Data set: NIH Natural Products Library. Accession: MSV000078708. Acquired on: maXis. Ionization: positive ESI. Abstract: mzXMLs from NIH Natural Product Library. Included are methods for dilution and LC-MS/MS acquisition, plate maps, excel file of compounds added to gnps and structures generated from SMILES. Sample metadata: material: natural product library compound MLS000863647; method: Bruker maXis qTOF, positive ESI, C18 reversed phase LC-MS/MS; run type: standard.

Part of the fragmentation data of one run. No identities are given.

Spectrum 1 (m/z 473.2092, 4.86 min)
(182.133; 25), (196.084; 24), (198.107; 18), (210.071; 18), (214.106; 19), (224.190; 20), (239.075; 20), (241.876; 17), (249.126; 21), (250.182; 54), (255.104; 17), (269.085; 30), (299.130; 19), (299.178; 19), (311.177; 16), (316.072; 18), (326.097; 20), (368.880; 17), (399.805; 24), (400.166; 22), (418.118; 19), (473.216; 100)

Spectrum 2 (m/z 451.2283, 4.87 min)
(101.978; 16), (103.054; 17), (119.908; 16), (163.056; 18), (179.031; 12), (207.962; 10), (238.028; 14), (250.186; 11), (264.864; 10), (265.097; 100), (266.098; 28), (268.110; 11), (275.268; 9), (284.179; 16), (293.096; 16), (294.096; 16), (357.389; 17), (383.047; 12), (398.839; 11), (405.160; 9), (448.283; 12), (449.194; 14)

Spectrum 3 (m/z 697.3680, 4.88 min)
(107.089; 40), (146.024; 28), (185.038; 37), (249.991; 32), (263.160; 37), (265.096; 77), (288.913; 27), (293.092; 100), (294.096; 36), (351.992; 27), (363.685; 41), (394.941; 29), (397.719; 35), (403.835; 37), (406.158; 27), (421.253; 27), (459.195; 27), (473.227; 76), (574.969; 25), (598.582; 26), (599.103; 26), (651.753; 34)

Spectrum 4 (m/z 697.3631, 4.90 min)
(120.085; 17), (131.053; 17), (146.065; 20), (261.159; 18), (265.097; 100), (265.726; 18), (266.103; 15), (293.095; 57), (294.095; 23), (319.155; 24), (395.060; 16), (400.147; 16), (406.178; 13), (455.199; 13), (469.963; 23), (473.206; 45), (490.187; 13), (505.060; 15), (530.818; 19), (534.438; 13), (536.077; 18), (560.859; 13)

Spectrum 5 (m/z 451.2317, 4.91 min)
(103.052; 8), (117.068; 10), (120.048; 10), (122.968; 9), (146.024; 19), (159.147; 11), (163.051; 12), (167.907; 11), (179.036; 10), (215.184; 9), (220.079; 11), (222.079; 11), (225.100; 9), (265.096; 100), (269.193; 10), (270.020; 11), (292.697; 10), (293.100; 24), (329.098; 8), (342.902; 9), (388.869; 12), (409.312; 10)

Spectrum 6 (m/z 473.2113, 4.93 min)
(144.075; 9), (152.055; 10), (181.135; 48), (185.035; 11), (187.101; 9), (198.054; 13), (199.097; 9), (239.237; 10), (251.128; 14), (255.115; 10), (265.046; 10), (269.066; 9), (271.031; 11), (274.971; 9), (311.176; 15), (314.085; 14), (315.070; 16), (317.064; 10), (347.024; 9), (400.168; 29), (401.160; 15), (473.218; 100)

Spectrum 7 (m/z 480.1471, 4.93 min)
(126.863; 57), (170.065; 46), (181.082; 32), (189.102; 33), (198.946; 53), (235.038; 43), (236.036; 43), (246.076; 37), (248.066; 32), (250.170; 36), (253.051; 77), (268.069; 34), (315.100; 35), (326.104; 33), (328.102; 40), (333.088; 100), (334.076; 69), (335.093; 34), (338.104; 31), (392.173; 39), (436.170; 37), (448.472; 52)

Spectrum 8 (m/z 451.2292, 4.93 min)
(99.856; 5), (103.054; 5), (116.954; 5), (145.044; 5), (146.025; 14), (147.029; 4), (147.863; 6), (151.077; 5), (160.118; 5), (187.017; 5), (187.049; 5), (227.769; 6), (246.726; 5), (247.085; 10), (253.300; 5), (265.099; 100), (266.101; 10), (267.100; 7), (293.094; 12), (294.097; 6), (307.058; 5), (309.053; 5)

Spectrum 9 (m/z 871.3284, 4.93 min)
(143.086; 29), (144.091; 7), (154.059; 5), (158.096; 9), (160.112; 7), (161.114; 5), (187.100; 23), (188.099; 5), (203.071; 16), (204.103; 5), (206.118; 7), (218.124; 5), (231.068; 6), (248.092; 6), (272.087; 6), (390.170; 91), (391.174; 21), (392.175; 16), (436.175; 100), (437.180; 33), (438.183; 7), (489.130; 5)

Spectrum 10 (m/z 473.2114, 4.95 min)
(158.989; 6), (160.108; 9), (161.130; 6), (181.125; 11), (182.088; 8), (202.131; 6), (203.068; 10), (206.043; 6), (253.056; 7), (293.089; 6), (309.079; 6), (314.091; 8), (315.076; 8), (316.082; 7), (323.063; 6), (328.096; 6), (328.297; 6), (390.170; 9), (400.160; 12), (401.173; 10), (420.177; 19), (473.212; 100)

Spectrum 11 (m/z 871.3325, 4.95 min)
(143.086; 26), (144.088; 4), (160.113; 6), (187.099; 12), (203.070; 7), (206.118; 5), (231.065; 9), (248.091; 5), (390.171; 75), (391.175; 11), (436.177; 100), (437.178; 21), (438.182; 6)

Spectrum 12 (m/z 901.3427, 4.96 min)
(143.086; 25), (158.099; 5), (160.111; 4), (187.100; 14), (201.116; 5), (203.071; 9), (231.066; 8), (390.171; 67), (391.174; 14), (392.175; 5), (420.181; 12), (436.178; 100), (437.180; 30), (438.181; 6)
